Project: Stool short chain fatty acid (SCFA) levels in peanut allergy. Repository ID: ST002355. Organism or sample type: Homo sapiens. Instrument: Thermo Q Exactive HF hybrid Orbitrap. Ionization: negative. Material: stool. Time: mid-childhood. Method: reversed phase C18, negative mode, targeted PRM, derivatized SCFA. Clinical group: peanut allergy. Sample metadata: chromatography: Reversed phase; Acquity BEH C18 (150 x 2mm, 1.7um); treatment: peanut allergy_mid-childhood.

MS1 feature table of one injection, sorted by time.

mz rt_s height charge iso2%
340.004 346 1.9e4 - -
231.031 346 1.9e4 - -
425.099 346 1.9e4 - -
282.074 346 1.8e4 - -
338.005 346 1.4e4 - -
218.970 346 1.3e4 - -
269.907 346 1.3e4 - -
350.859 346 1.2e4 - -
164.046 346 2.7e4 - -
250.965 346 1.6e4 - -
329.104 346 1.6e4 - -
316.888 346 1.4e4 - -
172.982 346 1.1e4 - -
296.973 346 2.3e4 - -
347.085 346 2.3e4 - -
196.343 346 1.9e4 - -
474.955 346 1.8e4 - -
273.984 346 1.7e4 - -
197.812 346 1.6e4 - -
424.819 346 1.6e4 - -
436.878 346 1.4e4 - -
339.911 346 1.4e4 - -
200.164 346 1.2e4 - -
173.081 347 2.4e4 - -
292.025 347 1.8e4 - -
200.933 347 1.7e4 - -
235.862 347 1.5e4 - -
370.887 347 1.4e4 - -
275.982 347 1.2e4 - -
434.874 347 8.7e3 - -
290.949 347 2.3e4 - -
437.849 347 1.8e4 - -
203.327 347 1.3e4 - -
295.983 347 1.3e4 - -
351.901 347 1.2e4 - -
417.926 347 1.0e4 - -
318.922 347 2.6e4 - -
275.907 347 1.8e4 - -
350.924 347 1.2e4 - -
354.958 347 9.6e3 - -
286.913 347 9.5e3 - -
293.954 347 9.2e3 - -
369.906 347 1.6e4 - -
336.859 347 1.4e4 - -
401.926 347 1.1e4 - -
173.118 347 9.5e3 - -
343.894 347 9.5e3 - -
266.067 348 1.8e4 - -
200.166 348 1.6e4 - -
348.860 348 1.2e4 - -
492.807 348 9.8e3 - -
324.882 348 9.7e3 - -
418.847 348 8.7e3 - -
243.011 348 7.5e3 - -
183.913 348 6.6e3 - -
325.907 348 6.2e3 - -
174.997 348 2.6e4 - -
443.832 348 1.3e4 - -
244.940 348 1.2e4 - -
219.931 348 1.2e4 - -
181.917 348 1.0e4 - -
159.102 348 9.7e3 - -
225.916 348 9.0e3 - -
188.907 348 1.2e4 - -
407.873 348 1.2e4 - -
416.848 348 9.4e3 - -
239.015 348 7.7e3 - -
188.887 348 6.8e3 - -
235.991 349 1.9e4 - -
332.923 349 1.3e4 - -
282.954 349 1.1e4 - -
237.925 349 1.0e4 - -
202.961 349 9.1e3 - -
254.942 349 8.6e3 - -
237.908 349 7.0e3 - -
163.039 349 6.7e3 - -
162.893 349 1.1e4 - -
155.031 349 1.0e4 - -
316.897 349 8.2e3 - -
384.863 349 8.1e3 - -
396.892 349 1.1e4 - -
189.017 349 8.4e3 - -
152.925 349 8.1e3 - -
177.952 349 6.6e3 - -
174.915 349 2.2e4 - -
298.944 349 2.2e4 - -
211.061 349 1.6e4 - -
154.928 349 1.2e4 - -
277.095 349 8.5e3 - -
254.927 349 7.3e3 - -
190.881 349 5.6e3 - -
235.863 350 1.4e4 - -
226.970 350 7.2e3 - -
300.932 350 7.0e3 - -
411.882 350 6.0e3 - -
301.031 350 1.0e4 - -
171.019 350 8.5e3 - -
226.900 350 8.0e3 - -
199.899 350 1.4e4 - -
237.898 350 9.4e3 - -
421.843 350 7.2e3 - -
277.937 350 6.0e3 - -
185.043 350 5.1e3 - -
401.172 350 2.5e4 - -
447.177 350 9.0e3 - -
227.924 350 5.2e3 - -
339.912 351 9.3e3 - -
207.984 351 8.7e3 - -
186.934 351 6.0e3 - -
250.047 351 1.6e4 - -
179.981 351 8.4e3 - -
214.949 351 7.3e3 - -
438.875 351 6.0e3 - -
463.897 351 5.3e3 - -
462.879 351 1.3e4 - -
199.002 351 8.9e3 - -
464.167 351 8.6e3 - -
297.828 351 7.6e3 - -
482.813 351 7.3e3 - -
166.943 351 6.9e3 - -
187.888 351 5.0e3 - -
295.882 352 7.2e3 - -
389.892 352 6.1e3 - -
237.956 352 5.9e3 - -
339.910 352 8.5e3 - -
189.053 352 5.2e3 - -
365.890 353 1.1e4 - -
356.941 353 6.3e3 - -
165.931 353 5.8e3 - -
278.972 353 5.4e3 - -
377.844 353 5.0e3 - -
181.016 353 1.2e4 - -
174.933 353 5.1e3 - -
207.837 353 2.6e4 - -
339.912 353 1.1e4 - -
429.860 353 1.1e4 - -
309.857 353 1.1e4 - -
294.915 353 9.7e3 - -
352.873 353 9.6e3 - -
475.861 353 7.2e3 - -
351.095 353 6.3e3 - -
177.952 353 6.1e3 - -
230.900 353 5.5e3 - -
280.941 353 5.2e3 - -
398.887 353 5.2e3 - -
399.921 353 1.5e4 - -
252.099 353 1.3e4 - -
454.258 353 8.7e3 - -
270.949 353 5.2e3 - -
158.014 353 5.2e3 - -
188.887 354 6.6e3 - -
264.873 354 6.2e3 - -
226.911 354 5.7e3 - -
220.913 354 5.6e3 - -
327.907 354 5.5e3 - -
154.946 354 5.1e3 - -
327.898 354 8.8e3 - -
156.894 354 6.5e3 - -
254.927 354 6.0e3 - -
178.994 354 5.9e3 - -
259.917 354 5.0e3 - -
489.872 354 6.8e3 - -
222.886 354 5.2e3 - -
180.929 355 1.1e4 - -
354.897 355 7.0e3 - -
190.881 355 5.4e3 - -
272.945 355 5.4e3 - -
228.979 355 5.0e3 - -
174.914 355 2.3e4 - -
235.861 355 1.6e4 - -
309.880 355 8.9e3 - -
315.864 355 8.5e3 - -
156.915 355 7.2e3 - -
242.876 355 6.2e3 - -
171.941 355 5.7e3 - -
363.889 355 5.6e3 - -
296.891 355 5.1e3 - -
199.899 355 1.7e4 - -
170.833 355 7.0e3 - -
184.889 355 6.0e3 - -
227.967 355 5.7e3 - -
177.952 355 5.0e3 - -
434.874 355 4.9e3 - -
168.002 355 2.0e4 - -
420.908 355 1.1e4 - -
276.923 355 7.6e3 - -
266.910 355 6.0e3 - -
383.852 355 5.3e3 - -
196.885 356 9.9e3 - -
283.947 356 8.0e3 - -
168.906 356 7.6e3 - -
294.074 356 6.5e3 - -
300.920 356 6.2e3 - -
423.844 356 6.1e3 - -
193.926 356 5.9e3 - -
210.929 356 5.5e3 - -
308.936 356 5.2e3 - -
189.053 356 5.1e3 - -
392.870 356 6.7e3 - -
325.907 356 5.3e3 - -
241.892 357 1.5e4 - -
341.090 357 6.2e3 - -
186.934 357 5.1e3 - -
337.080 357 2.6e4 - -
174.915 357 2.0e4 - -
235.863 357 1.4e4 - -
250.047 357 1.2e4 - -
207.976 357 9.8e3 - -
230.766 357 7.8e3 - -
362.942 357 5.6e3 - -
354.070 358 2.4e4 - -
339.911 358 8.6e3 - -
168.905 358 8.4e3 - -
187.888 358 6.1e3 - -
264.873 358 5.7e3 - -
200.998 358 2.2e4 - -
209.834 358 9.7e3 - -
405.067 358 7.3e3 - -
189.017 358 6.7e3 - -
411.856 358 6.5e3 - -
209.919 358 6.4e3 - -
219.863 358 6.1e3 - -
327.907 358 6.0e3 - -
200.919 358 5.7e3 - -
318.953 358 5.2e3 - -
174.997 358 2.3e4 - -
235.991 358 1.6e4 - -
418.847 358 5.9e3 - -
327.051 358 5.7e3 - -
164.895 358 4.9e3 - -
181.016 358 1.1e4 - -
168.905 358 7.2e3 - -
481.878 358 5.5e3 - -
226.900 358 5.5e3 - -
171.019 359 8.0e3 - -
257.820 359 6.5e3 - -
180.912 359 8.5e3 - -
190.975 359 6.6e3 - -
240.903 359 5.5e3 - -
199.899 359 1.2e4 - -
293.126 359 5.6e3 - -
316.897 360 8.2e3 - -
197.923 360 7.2e3 - -
296.948 360 5.5e3 - -
360.975 360 5.1e3 - -
160.841 360 2.4e4 - -
181.937 360 1.2e4 - -
365.890 360 1.1e4 - -
351.901 360 9.3e3 - -
267.848 360 8.8e3 - -
168.906 360 8.0e3 - -
288.901 360 5.9e3 - -
384.876 360 5.4e3 - -
300.975 360 5.2e3 - -
226.911 360 5.1e3 - -
261.135 360 7.1e3 - -
283.930 360 6.8e3 - -
165.019 360 6.2e3 - -
337.895 360 5.4e3 - -
488.895 360 5.4e3 - -
369.922 360 5.3e3 - -
222.906 360 5.2e3 - -
479.238 360 8.0e3 - -
308.090 360 6.7e3 - -
169.086 360 6.5e3 - -
277.937 360 5.8e3 - -
284.955 360 5.3e3 - -
363.870 361 8.3e3 - -
308.908 361 5.8e3 - -
362.942 361 5.5e3 - -
377.845 361 7.0e3 - -
416.243 361 2.7e4 - -
228.994 361 6.6e3 - -
187.861 361 6.4e3 - -
489.872 361 5.1e3 - -
174.914 361 2.3e4 - -
259.920 361 1.2e4 - -
462.248 361 8.6e3 - -
272.945 361 5.9e3 - -
357.085 361 5.6e3 - -
185.043 361 5.4e3 - -
155.873 362 6.4e3 - -
168.920 362 5.2e3 - -
453.822 362 5.1e3 - -
495.847 362 9.2e3 - -
410.813 362 6.3e3 - -
310.858 362 8.1e3 - -
183.913 362 8.0e3 - -
475.861 362 6.0e3 - -
231.871 362 6.0e3 - -
284.089 362 1.7e4 - -
235.991 362 1.5e4 - -
339.912 362 1.1e4 - -
181.016 362 1.1e4 - -
287.913 362 6.3e3 - -
308.899 362 6.0e3 - -
226.871 363 6.5e3 - -
222.886 363 5.8e3 - -
226.900 363 5.7e3 - -
153.981 363 5.5e3 - -
438.875 363 5.1e3 - -
162.982 363 5.0e3 - -
174.996 363 2.0e4 - -
199.899 363 1.3e4 - -
355.894 363 6.9e3 - -
411.882 363 5.5e3 - -
292.871 363 5.4e3 - -
415.867 363 8.9e3 - -
363.889 363 6.3e3 - -
481.877 363 5.5e3 - -
153.996 364 1.2e4 - -
196.922 364 8.6e3 - -
178.994 364 5.6e3 - -
210.929 364 5.2e3 - -
190.881 364 5.1e3 - -
169.011 364 5.0e3 - -
168.948 364 5.0e3 - -
174.914 364 2.3e4 - -
180.813 364 8.4e3 - -
198.922 364 9.6e3 - -
168.906 364 7.5e3 - -
237.956 364 6.6e3 - -
249.942 364 6.2e3 - -
290.972 364 6.0e3 - -
318.953 364 5.2e3 - -
369.922 364 5.2e3 - -
184.889 364 5.0e3 - -
192.971 365 8.2e3 - -
210.884 365 7.0e3 - -
226.911 365 6.6e3 - -
250.888 365 6.0e3 - -
325.907 365 5.9e3 - -
155.873 365 5.3e3 - -
240.994 365 1.0e4 - -
384.876 365 5.5e3 - -
320.865 365 5.0e3 - -
334.066 365 1.0e4 - -
392.781 365 8.5e3 - -
489.830 365 7.7e3 - -
235.963 365 7.1e3 - -
332.933 365 5.3e3 - -
385.940 365 6.8e3 - -
327.907 365 6.6e3 - -
187.888 365 6.2e3 - -
355.894 365 5.0e3 - -
277.937 366 5.8e3 - -
219.863 366 5.8e3 - -
283.930 366 5.3e3 - -
156.915 366 4.9e3 - -
322.153 366 1.2e4 - -
174.933 366 5.8e3 - -
269.907 366 1.2e4 - -
235.864 366 1.2e4 - -
179.035 366 6.2e3 - -
188.949 366 6.1e3 - -
284.932 366 5.4e3 - -
387.876 366 5.1e3 - -
263.150 367 9.2e3 - -
243.030 367 6.3e3 - -
226.970 367 5.8e3 - -
174.997 367 2.3e4 - -
207.984 367 7.5e3 - -
294.915 367 6.7e3 - -
239.015 367 6.5e3 - -
190.975 367 6.3e3 - -
259.917 367 6.0e3 - -
166.014 367 5.1e3 - -
389.124 367 1.3e4 - -
323.100 367 1.2e4 - -
291.074 367 1.1e4 - -
416.143 367 1.1e4 - -
237.956 367 6.0e3 - -
158.015 367 5.5e3 - -
196.947 368 9.1e3 - -
267.887 368 7.8e3 - -
282.880 368 7.5e3 - -
227.967 368 7.4e3 - -
342.825 368 7.2e3 - -
421.135 368 7.0e3 - -
389.893 368 6.9e3 - -
377.858 368 6.5e3 - -
278.972 368 5.4e3 - -
200.919 368 5.1e3 - -
199.899 368 1.4e4 - -
296.089 368 1.3e4 - -
365.890 368 1.1e4 - -
229.874 368 1.1e4 - -
249.919 368 1.1e4 - -
168.906 368 9.3e3 - -
232.764 368 9.2e3 - -
339.912 368 8.7e3 - -
362.942 368 6.1e3 - -
385.834 368 5.0e3 - -
366.888 368 1.1e4 - -
288.901 368 6.8e3 - -
188.887 368 6.5e3 - -
411.856 368 6.3e3 - -
252.099 368 6.3e3 - -
239.123 368 6.2e3 - -
248.910 368 5.8e3 - -
